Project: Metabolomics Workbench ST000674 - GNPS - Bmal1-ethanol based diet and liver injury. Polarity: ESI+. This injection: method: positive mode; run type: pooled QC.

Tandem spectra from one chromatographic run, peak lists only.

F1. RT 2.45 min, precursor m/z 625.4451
M/Z,Rel. Int. (%)
104.1095,3
184.0741,8
506.3491,5
524.3694,63
525.3771,11
526.3651,3
563.3166,14
565.3130,3
623.4471,2
625.4503,100

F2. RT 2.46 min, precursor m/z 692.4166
M/Z,Rel. Int. (%)
119.0851,13
184.0734,15
279.1262,12
295.1125,24
295.1296,16
541.3233,30
546.3454,18
563.2696,46
632.1579,13
675.3821,100

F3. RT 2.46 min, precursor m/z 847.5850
M/Z,Rel. Int. (%)
104.1081,7
184.0747,10
487.2766,28
546.3499,83
547.3518,12
564.8381,10
706.4507,8
763.4618,21
816.5247,15
847.5866,100

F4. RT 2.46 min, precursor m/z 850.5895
M/Z,Rel. Int. (%)
465.2336,14
487.2779,11
546.3516,68
568.3381,6
850.5858,100

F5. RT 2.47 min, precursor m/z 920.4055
M/Z,Rel. Int. (%)
487.2765,2
521.1302,8
524.3737,2
546.3470,10
546.3608,6
594.1700,8
638.1569,66
656.1719,4
920.4075,100

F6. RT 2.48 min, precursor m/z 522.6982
M/Z,Rel. Int. (%)
88.1159,21
104.1126,19
184.0729,100
392.3521,16
460.2189,13
487.4088,13
504.3438,51
504.4139,18
505.3875,18
505.4200,27

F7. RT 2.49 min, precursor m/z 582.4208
M/Z,Rel. Int. (%)
184.0733,11
506.3580,8
524.3719,100
582.4239,11

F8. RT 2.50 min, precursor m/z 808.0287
M/Z,Rel. Int. (%)
487.2777,27
546.3530,100
547.3519,6
808.0356,21

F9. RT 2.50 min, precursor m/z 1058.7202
M/Z,Rel. Int. (%)
104.1065,1
506.3610,1
524.3678,6
538.3882,1
546.3526,4
562.3312,1
797.0211,1
1047.7356,15
1048.7324,2
1058.7184,100

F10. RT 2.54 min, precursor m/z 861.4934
M/Z,Rel. Int. (%)
506.3637,4
513.8069,3
524.3716,5
543.3437,100
543.8469,4
562.3277,6
861.4924,77

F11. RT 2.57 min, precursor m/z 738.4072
M/Z,Rel. Int. (%)
100.1112,1
101.0707,1
101.1091,2
102.0916,2
102.1291,14
393.0848,1
525.1737,1
581.2413,10
637.3066,23
738.4151,100

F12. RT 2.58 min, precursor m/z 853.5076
M/Z,Rel. Int. (%)
104.1069,5
487.2789,12
506.3541,4
524.3708,100
535.3507,8
546.3525,81
547.3463,4
638.2942,4
835.4836,4
835.5713,4

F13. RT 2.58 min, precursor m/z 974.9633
M/Z,Rel. Int. (%)
581.2415,15
637.3046,100
638.3096,13
639.3114,7
654.3312,17
659.2873,74
660.2856,4
974.9538,66

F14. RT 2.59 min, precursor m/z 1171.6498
M/Z,Rel. Int. (%)
506.3657,5
524.3696,100
534.3113,3
535.3585,7
535.3920,7
546.3539,89
547.3560,8
1171.6564,37

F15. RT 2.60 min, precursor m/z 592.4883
M/Z,Rel. Int. (%)
279.2316,10
291.2306,5
389.3406,9
403.3586,25
461.3665,7
475.3753,10
521.4322,6
539.4486,15
557.4580,100
575.4681,74

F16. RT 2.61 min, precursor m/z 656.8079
M/Z,Rel. Int. (%)
525.1831,9
527.1857,7
581.2424,35
582.2465,9
583.2487,31
637.3055,100
639.3116,85
640.3160,15
654.3329,12
656.8071,24

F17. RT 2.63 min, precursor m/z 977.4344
M/Z,Rel. Int. (%)
659.2866,100
660.2925,9
977.4351,61

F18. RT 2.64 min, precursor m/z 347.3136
M/Z,Rel. Int. (%)
98.9846,100
113.1344,57
151.0974,82
330.0012,24
330.0166,24
330.2499,73

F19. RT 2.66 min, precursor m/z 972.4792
M/Z,Rel. Int. (%)
581.2442,15
637.3062,100
638.3086,7
654.3325,27
972.4805,20

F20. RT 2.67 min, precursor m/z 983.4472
M/Z,Rel. Int. (%)
347.2673,30
582.2467,5
637.3081,100
638.3150,52
654.3245,17
655.3384,12
659.2751,7
675.2642,38
676.2706,21
983.4388,37

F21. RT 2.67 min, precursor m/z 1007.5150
M/Z,Rel. Int. (%)
369.2965,23
370.2986,24
581.2385,19
637.3044,100
638.3119,18
654.3356,28
724.4004,43
724.4286,21
947.5178,40
1007.5054,13

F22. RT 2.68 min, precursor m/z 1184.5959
M/Z,Rel. Int. (%)
397.2013,6
411.1803,3
531.2749,100
548.3014,8
637.3038,18
654.3337,6
1184.6012,48

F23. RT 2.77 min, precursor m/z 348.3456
M/Z,Rel. Int. (%)
95.0835,7
98.9848,12
109.1007,7
174.9961,10
176.9916,7
239.2370,34
313.2746,100
331.0066,20
331.2873,58
348.3433,21

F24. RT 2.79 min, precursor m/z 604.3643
M/Z,Rel. Int. (%)
74.0982,23
119.0867,4
323.2745,6
324.2827,3
487.2730,3
487.2840,5
531.2725,12
544.3636,2
546.3564,15
604.3640,100

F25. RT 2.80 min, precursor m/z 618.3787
M/Z,Rel. Int. (%)
88.0779,1
88.1133,33
119.0856,1
337.2370,2
338.2392,2
531.2704,5
559.1683,2
618.3711,100

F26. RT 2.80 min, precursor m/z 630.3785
M/Z,Rel. Int. (%)
100.1134,14
119.0861,9
133.0655,2
263.1294,4
307.1145,2
397.2000,7
411.1766,4
531.2737,47
630.3779,100

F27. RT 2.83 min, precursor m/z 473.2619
M/Z,Rel. Int. (%)
59.0635,16
306.2010,1
413.2708,1
424.1399,2
429.3736,3
473.2667,100

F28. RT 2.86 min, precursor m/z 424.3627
M/Z,Rel. Int. (%)
88.1180,12
89.0587,14
133.0859,9
177.1107,14
203.1754,9
239.1488,100
315.2681,10
325.2882,13
407.3302,38
424.3688,87

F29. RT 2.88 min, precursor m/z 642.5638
M/Z,Rel. Int. (%)
245.2287,4
263.2393,7
281.2479,21
299.2567,7
317.2695,14
361.2353,3
522.3749,7
561.4909,2
579.4923,4
642.5676,100

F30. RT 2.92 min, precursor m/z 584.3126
M/Z,Rel. Int. (%)
107.0479,4
131.0877,3
159.0812,17
175.0159,4
231.0793,5
483.1907,13
539.2563,69
584.3157,100

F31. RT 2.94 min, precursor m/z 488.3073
M/Z,Rel. Int. (%)
74.1004,6
176.9897,6
365.3226,5
445.2492,13
445.2685,41
488.3041,100

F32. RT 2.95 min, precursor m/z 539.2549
M/Z,Rel. Int. (%)
104.1075,18
125.0008,13
144.0666,14
159.0819,53
175.0133,15
184.0721,73
185.0730,13
483.2115,15
521.3790,27
539.2477,100

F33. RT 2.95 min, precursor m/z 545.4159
M/Z,Rel. Int. (%)
165.0289,3
183.0413,15
229.0018,30
379.1064,11
435.1696,100
545.4156,44

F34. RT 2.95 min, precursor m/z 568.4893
M/Z,Rel. Int. (%)
279.2298,12
417.3745,15
457.1496,6
458.1544,9
487.4427,4
497.4232,20
510.3929,15
515.4403,35
533.4592,100
551.4597,68

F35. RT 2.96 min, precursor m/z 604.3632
M/Z,Rel. Int. (%)
74.0980,17
119.0861,6
323.2758,4
436.1779,2
487.2831,2
531.2631,5
531.2794,11
587.3188,13
587.3456,4
604.3595,100

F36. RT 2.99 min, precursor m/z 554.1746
M/Z,Rel. Int. (%)
207.0331,10
223.0662,27
266.9997,19
281.0523,26
355.0710,77
371.1013,100
420.1829,4
445.1278,5
537.1483,7
554.1754,29

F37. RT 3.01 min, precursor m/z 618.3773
M/Z,Rel. Int. (%)
88.0763,3
88.1140,39
337.2358,3
338.2409,4
435.1628,5
531.2788,5
545.2869,6
559.1622,5
573.3076,3
618.3809,100

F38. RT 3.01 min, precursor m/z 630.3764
M/Z,Rel. Int. (%)
100.1138,14
119.0860,9
263.1355,4
307.1263,3
397.2003,5
411.1804,3
527.2418,3
531.2731,40
531.3134,3
630.3854,100

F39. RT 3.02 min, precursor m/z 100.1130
M/Z,Rel. Int. (%)
55.0576,100
58.0671,7
59.0614,4
59.0710,6
83.0867,73
100.1135,89

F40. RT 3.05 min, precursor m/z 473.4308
M/Z,Rel. Int. (%)
59.0631,100
88.1121,66
219.1763,8
220.1730,14
413.1598,7
413.2589,21
413.2776,44
420.3889,16
455.2862,16
473.4285,55

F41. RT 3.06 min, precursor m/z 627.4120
M/Z,Rel. Int. (%)
203.1464,6
219.1747,59
432.3907,2
432.4019,4
433.3902,4
434.3722,4
434.3997,3
505.1837,3
610.4055,17
627.4201,100

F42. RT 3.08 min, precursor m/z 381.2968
M/Z,Rel. Int. (%)
260.9598,6
321.2165,3
323.2258,34
363.3311,2
381.2946,100

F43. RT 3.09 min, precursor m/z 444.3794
M/Z,Rel. Int. (%)
100.1147,3
310.2130,4
323.2254,33
324.2286,100
325.2372,3
343.1973,4
383.2567,5
384.2494,17

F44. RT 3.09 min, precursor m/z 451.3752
M/Z,Rel. Int. (%)
315.2192,3
331.2159,4
389.2668,5
391.1065,2
391.2056,3
391.2537,11
434.1595,1
434.2094,3
434.3712,1
451.3757,100

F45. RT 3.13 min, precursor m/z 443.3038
M/Z,Rel. Int. (%)
309.2100,12
323.2258,100
383.2510,15

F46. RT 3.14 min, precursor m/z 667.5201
M/Z,Rel. Int. (%)
309.2095,26
323.2254,60
341.2357,2
383.2465,6
607.4952,57
667.5181,100

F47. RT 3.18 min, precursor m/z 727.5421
M/Z,Rel. Int. (%)
309.2093,16
323.2277,14
383.2488,8
443.2707,17
607.4961,20
667.5175,100
727.5407,8

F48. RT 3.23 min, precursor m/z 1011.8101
M/Z,Rel. Int. (%)
309.2100,5
653.5009,3
667.5178,96
727.5394,12
1011.8094,100

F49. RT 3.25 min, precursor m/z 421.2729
M/Z,Rel. Int. (%)
113.0006,19
169.0264,77
257.0013,10
269.9816,12
309.2126,8
313.0150,8
313.9989,14
326.0436,27
338.9732,8
421.2673,100

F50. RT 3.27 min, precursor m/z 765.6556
M/Z,Rel. Int. (%)
367.2818,41
421.2224,19
421.3283,36
421.3686,100
481.2100,7
580.5428,29
663.4579,6
705.4296,6
705.4689,55
705.6355,8

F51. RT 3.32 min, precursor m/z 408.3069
M/Z,Rel. Int. (%)
149.0235,100
167.0321,14
206.1535,5
221.1753,13
250.1796,20
266.1738,5
279.1596,11
362.3015,7
391.2857,54
408.3049,9

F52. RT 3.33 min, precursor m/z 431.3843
M/Z,Rel. Int. (%)
81.0703,3
121.1003,5
147.1178,4
175.1566,6
211.1620,6
228.1970,16
244.2486,5
312.2983,8
364.3156,4
431.3818,100

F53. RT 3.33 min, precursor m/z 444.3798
M/Z,Rel. Int. (%)
59.0646,41
59.0695,22
299.1588,10
310.2083,15
311.2950,20
323.2255,27
324.2314,50
384.2596,11
399.2604,50
444.3844,100

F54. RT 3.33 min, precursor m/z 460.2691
M/Z,Rel. Int. (%)
107.0877,10
119.0856,30
135.0771,13
281.1394,5
348.9279,6
415.2146,57
460.2678,100

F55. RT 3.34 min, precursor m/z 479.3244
M/Z,Rel. Int. (%)
59.0641,31
88.1129,86
89.1167,38
323.2324,16
479.3267,100

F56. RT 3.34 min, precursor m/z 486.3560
M/Z,Rel. Int. (%)
88.1145,74
100.1119,2
327.2759,12
399.2465,14
426.1773,19
451.4029,10
486.3516,100

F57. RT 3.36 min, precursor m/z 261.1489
M/Z,Rel. Int. (%)
98.9771,100
99.9787,21
140.0052,22
141.0009,29
141.0394,15
159.0310,26
160.0278,55
200.0544,18
201.0114,23
201.0636,34

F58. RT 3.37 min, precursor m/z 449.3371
M/Z,Rel. Int. (%)
59.0642,47
337.0205,3
432.3383,4
449.3400,100

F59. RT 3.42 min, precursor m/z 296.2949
M/Z,Rel. Int. (%)
86.0970,2
87.0455,2
149.0238,16
149.0610,2
166.0049,4
236.0742,2
254.1443,2
279.1472,4
279.1811,7
296.2938,100

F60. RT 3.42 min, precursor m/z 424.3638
M/Z,Rel. Int. (%)
89.0599,7
133.0827,12
151.0909,6
195.1228,10
239.1483,78
323.2200,9
389.3262,5
407.3283,23
407.3478,25
424.3606,100

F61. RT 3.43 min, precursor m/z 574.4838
M/Z,Rel. Int. (%)
104.1076,9
223.1677,13
277.2160,23
369.3344,11
460.3537,12
473.3672,9
515.3073,69
539.4416,12
556.4539,10
557.4536,100

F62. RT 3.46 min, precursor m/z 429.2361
M/Z,Rel. Int. (%)
59.0586,4
88.1106,4
341.0112,5
341.0309,3
429.2367,100

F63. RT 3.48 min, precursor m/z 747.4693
M/Z,Rel. Int. (%)
400.1480,13
438.1966,28
506.1869,40
562.2402,15
562.2597,20
618.3134,97
674.3765,65
685.2855,13
730.4393,40
747.4717,100

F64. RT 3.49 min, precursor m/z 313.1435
M/Z,Rel. Int. (%)
91.0560,83
121.0272,10
149.0236,100
205.0895,25
313.1428,37

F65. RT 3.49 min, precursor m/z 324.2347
M/Z,Rel. Int. (%)
69.0687,2
69.0748,1
83.0906,1
84.0797,1
112.0753,26
123.1198,4
146.0625,13
179.1752,2
279.0949,5
324.2359,100

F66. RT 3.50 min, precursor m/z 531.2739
M/Z,Rel. Int. (%)
119.0868,47
133.0681,16
135.0770,4
235.1298,4
235.1505,4
237.1664,4
397.1929,8
411.1830,14
531.2763,100

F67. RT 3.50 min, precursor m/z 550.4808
M/Z,Rel. Int. (%)
88.1149,14
119.0909,21
184.0738,18
453.3847,13
490.2694,10
497.4238,10
515.4318,31
532.3666,11
533.2791,100
533.4539,71

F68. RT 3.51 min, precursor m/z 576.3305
M/Z,Rel. Int. (%)
119.0861,30
133.0644,6
263.1283,5
307.1189,7
397.1960,22
411.1916,10
531.2761,100
559.2919,3
559.4757,13
576.3356,90

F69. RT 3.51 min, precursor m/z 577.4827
M/Z,Rel. Int. (%)
119.0869,9
293.2510,6
391.3544,21
429.3656,7
517.3681,6
523.4451,7
532.2810,40
541.4583,11
559.4665,41
577.4775,100

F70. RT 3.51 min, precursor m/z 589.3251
M/Z,Rel. Int. (%)
59.0642,18
529.2984,2
572.3179,1
589.3249,100

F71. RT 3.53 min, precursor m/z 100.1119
M/Z,Rel. Int. (%)
55.0587,100
58.0694,8
83.0874,79
100.1150,86

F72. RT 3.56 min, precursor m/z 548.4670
M/Z,Rel. Int. (%)
119.0856,30
133.0637,9
251.2009,13
279.2353,10
397.2026,11
411.1714,8
513.4266,10
531.2706,100
531.4444,29
548.4595,41

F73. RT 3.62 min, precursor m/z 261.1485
M/Z,Rel. Int. (%)
98.9784,100
99.9798,20
116.9136,15
123.0829,11
140.0402,12
158.9946,17
159.0336,49
159.9978,13
203.0775,10
219.0888,5

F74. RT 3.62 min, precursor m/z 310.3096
M/Z,Rel. Int. (%)
97.1002,12
101.0578,6
167.0809,6
237.1105,10
265.1764,13
268.2964,6
275.1890,8
293.1225,6
293.1765,71
310.3119,100

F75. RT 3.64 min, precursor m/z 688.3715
M/Z,Rel. Int. (%)
105.0713,16
285.1669,13
431.2364,30
483.1909,14
503.3073,25
533.2761,8
549.2570,14
551.2833,58
671.3438,66
688.3680,100

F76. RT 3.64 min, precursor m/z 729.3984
M/Z,Rel. Int. (%)
59.0647,3
609.1595,14
729.3914,100

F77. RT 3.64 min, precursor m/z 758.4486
M/Z,Rel. Int. (%)
88.1138,10
184.0723,35
249.1067,4
675.1831,7
698.3683,2
758.4428,100

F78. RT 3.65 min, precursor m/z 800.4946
M/Z,Rel. Int. (%)
59.0629,3
184.0691,2
392.2889,3
393.2963,1
442.3081,1
781.5776,1
782.5646,14
800.4940,100

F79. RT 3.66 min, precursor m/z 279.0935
M/Z,Rel. Int. (%)
98.9760,100
149.0231,30
158.9959,52
159.0337,47
173.0517,7
201.0487,30
205.0864,5
219.0529,20
219.0880,8
279.0956,68

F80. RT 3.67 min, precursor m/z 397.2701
M/Z,Rel. Int. (%)
88.1130,5
155.0323,9
173.0446,23
216.9490,9
277.0789,9
285.1638,6
323.2202,40
323.2359,16
336.9975,7
337.2422,100

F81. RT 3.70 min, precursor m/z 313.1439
M/Z,Rel. Int. (%)
65.0377,4
91.0538,44
142.0861,7
149.0220,100
205.0839,28
296.2249,5
313.1463,31

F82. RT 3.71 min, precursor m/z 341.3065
M/Z,Rel. Int. (%)
71.0900,2
152.0656,11
157.0823,4
165.0674,4
229.0273,2
229.0446,6
247.0491,4
251.0462,2
265.0499,2
341.3032,100

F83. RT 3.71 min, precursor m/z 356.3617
M/Z,Rel. Int. (%)
59.0633,64
59.0748,13
88.1163,33
121.0665,14
165.0991,16
321.2654,30
339.3026,61
339.3243,23
339.3391,23
356.3619,100

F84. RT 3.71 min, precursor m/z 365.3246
M/Z,Rel. Int. (%)
88.1089,2
138.0314,1
244.9848,3
365.3214,100

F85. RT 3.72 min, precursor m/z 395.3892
M/Z,Rel. Int. (%)
83.0833,31
109.0999,27
127.0859,58
152.0281,11
377.3208,17
378.3084,100

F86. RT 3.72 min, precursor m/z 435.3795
M/Z,Rel. Int. (%)
357.0559,4
435.3845,100

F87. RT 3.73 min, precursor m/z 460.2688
M/Z,Rel. Int. (%)
107.0903,4
119.0848,44
135.0788,9
415.2097,99
460.2697,100

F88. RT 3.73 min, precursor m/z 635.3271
M/Z,Rel. Int. (%)
163.1116,5
219.1689,3
223.0513,5
279.1119,2
361.0941,5
467.1343,8
523.1974,18
579.2382,5
579.2664,22
635.3214,100

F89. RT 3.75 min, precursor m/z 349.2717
M/Z,Rel. Int. (%)
124.0848,6
194.1362,5
244.8889,2
272.9809,10
286.8886,6
286.9021,6
314.9159,7
314.9297,7
331.9509,15
349.2700,100

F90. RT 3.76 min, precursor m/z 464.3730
M/Z,Rel. Int. (%)
74.0978,56
88.1144,7
341.0262,7
345.2813,9
423.3212,59
423.3505,3
447.1076,3
447.2776,24
447.2946,18
464.3760,100

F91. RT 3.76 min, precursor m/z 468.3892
M/Z,Rel. Int. (%)
89.0622,12
133.0840,17
177.1099,7
239.1460,3
283.1733,66
283.1860,12
451.3599,10
451.3786,8
468.3942,100

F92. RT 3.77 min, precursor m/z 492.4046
M/Z,Rel. Int. (%)
102.1288,100
163.0148,5
251.0489,14
307.1104,16
363.1749,44
419.2346,18
433.2716,14
457.1719,5
475.2948,71
492.4019,70

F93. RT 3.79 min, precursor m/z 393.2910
M/Z,Rel. Int. (%)
113.1339,6
149.0223,64
150.0258,61
151.0292,47
167.0326,6
168.0364,10
169.0405,9
272.9337,7
281.1655,12
393.2952,100

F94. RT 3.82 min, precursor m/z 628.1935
M/Z,Rel. Int. (%)
223.0632,26
266.9990,20
281.0512,21
297.0828,8
341.0202,19
355.0697,100
371.1010,100
429.0885,17
445.1203,29
628.1976,64

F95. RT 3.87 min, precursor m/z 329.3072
M/Z,Rel. Int. (%)
98.9878,100
109.0985,9
139.0157,7
174.9924,63
176.9882,63
197.1337,16
239.2321,13
251.0068,36
252.9982,63
311.2958,88

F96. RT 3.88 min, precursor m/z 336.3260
M/Z,Rel. Int. (%)
81.0684,8
95.0901,9
123.1072,6
135.1113,6
151.0952,5
273.0833,5
295.1520,6
301.2864,17
319.3019,34
336.3291,100

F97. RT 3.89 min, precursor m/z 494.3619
M/Z,Rel. Int. (%)
102.1279,2
104.1084,2
322.3457,27
340.3557,10
342.9796,1
421.2444,1
476.3491,13
477.2152,1
477.3062,3
494.3599,100

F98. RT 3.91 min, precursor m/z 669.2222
M/Z,Rel. Int. (%)
59.0634,15
59.0758,2
184.0761,2
219.1736,12
279.0940,6
596.3657,3
597.4364,4
616.1828,2
652.3328,2
669.2250,100

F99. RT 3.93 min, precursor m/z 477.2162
M/Z,Rel. Int. (%)
147.0208,6
159.0211,4
165.0296,15
183.0416,21
229.0017,59
361.1027,4
379.0983,4
417.1634,23
435.1746,100

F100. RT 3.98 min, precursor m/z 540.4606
M/Z,Rel. Int. (%)
88.1157,4
102.1286,100
177.1138,5
372.9882,16
437.2145,4
505.4318,43

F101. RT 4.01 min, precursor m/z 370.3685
M/Z,Rel. Int. (%)
59.0663,12
88.1125,1
183.0813,6
308.2595,3
310.2066,5
325.2885,34
328.0704,8
353.3005,13
353.3420,48
370.3710,100

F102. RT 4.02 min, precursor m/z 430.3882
M/Z,Rel. Int. (%)
57.0695,1
81.0748,1
88.1139,1
109.1007,1
156.1372,1
174.1479,10
297.2793,19
412.3948,1
413.2437,1
430.3879,100

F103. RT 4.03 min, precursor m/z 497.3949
M/Z,Rel. Int. (%)
59.0640,28
104.1108,16
184.0726,63
185.0734,14
413.2838,21
415.2679,40
420.3638,27
453.2613,48
479.3292,40
497.3902,100

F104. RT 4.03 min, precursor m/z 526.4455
M/Z,Rel. Int. (%)
88.1140,48
133.0857,5
177.1153,6
327.2037,16
341.1789,20
341.1944,5
413.2666,8
473.4299,18
491.4407,8
526.4505,100

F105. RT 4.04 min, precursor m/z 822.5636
M/Z,Rel. Int. (%)
184.0735,23
804.5546,100
822.5587,97

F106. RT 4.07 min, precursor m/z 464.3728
M/Z,Rel. Int. (%)
74.0986,79
171.1349,3
221.0871,2
281.0518,16
283.0649,5
355.0721,29
464.3716,100

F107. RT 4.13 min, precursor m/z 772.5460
M/Z,Rel. Int. (%)
184.0730,25
754.5365,100
772.5486,82

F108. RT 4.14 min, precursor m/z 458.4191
M/Z,Rel. Int. (%)
88.1134,100
118.1211,4
398.2867,17
423.3817,4
441.3922,6
458.4168,63

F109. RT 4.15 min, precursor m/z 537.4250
M/Z,Rel. Int. (%)
59.0640,15
281.0387,3
282.0535,2
337.2105,2
477.2103,2
477.3109,3
537.4242,100

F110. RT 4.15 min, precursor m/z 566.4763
M/Z,Rel. Int. (%)
88.1130,18
369.3519,100
479.3742,5
566.4685,83

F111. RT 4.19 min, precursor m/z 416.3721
M/Z,Rel. Int. (%)
88.1134,34
119.0851,8
135.0819,8
199.0727,7
299.1624,11
343.2279,9
381.3053,8
399.2498,44
399.3256,17
416.3750,100

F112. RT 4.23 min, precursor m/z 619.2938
M/Z,Rel. Int. (%)
117.0100,3
361.1560,2
407.1204,1
417.2180,2
451.1262,1
473.2765,1
533.2181,2
563.2367,3
589.2822,17
619.2955,100

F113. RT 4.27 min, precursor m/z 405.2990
M/Z,Rel. Int. (%)
57.0712,6
71.0864,13
85.1040,8
113.1393,4
127.1484,5
149.0235,41
167.0365,2
275.1519,2
275.1651,6
405.3046,100

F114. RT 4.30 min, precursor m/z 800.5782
M/Z,Rel. Int. (%)
184.0738,18
782.5687,100
800.5770,47

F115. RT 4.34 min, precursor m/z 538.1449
M/Z,Rel. Int. (%)
207.0327,58
223.0633,93
281.0500,100
297.0845,12
299.0617,19
415.0422,5
503.0942,5
503.1145,8
521.1179,42
538.1489,37

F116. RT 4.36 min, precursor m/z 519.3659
M/Z,Rel. Int. (%)
177.0511,8
347.2885,4
413.2649,5
459.3311,2
459.3485,3
483.3513,3
501.3592,57
519.3683,100

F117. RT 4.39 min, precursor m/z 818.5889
M/Z,Rel. Int. (%)
184.0739,15
635.4669,10
759.4547,15
800.5783,23
818.5885,100

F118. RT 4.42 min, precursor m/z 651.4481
M/Z,Rel. Int. (%)
130.0253,5
198.0874,34
219.1752,23
261.1150,6
416.2598,33
522.1898,4
591.4107,7
591.4316,3
634.4244,10
651.4525,100
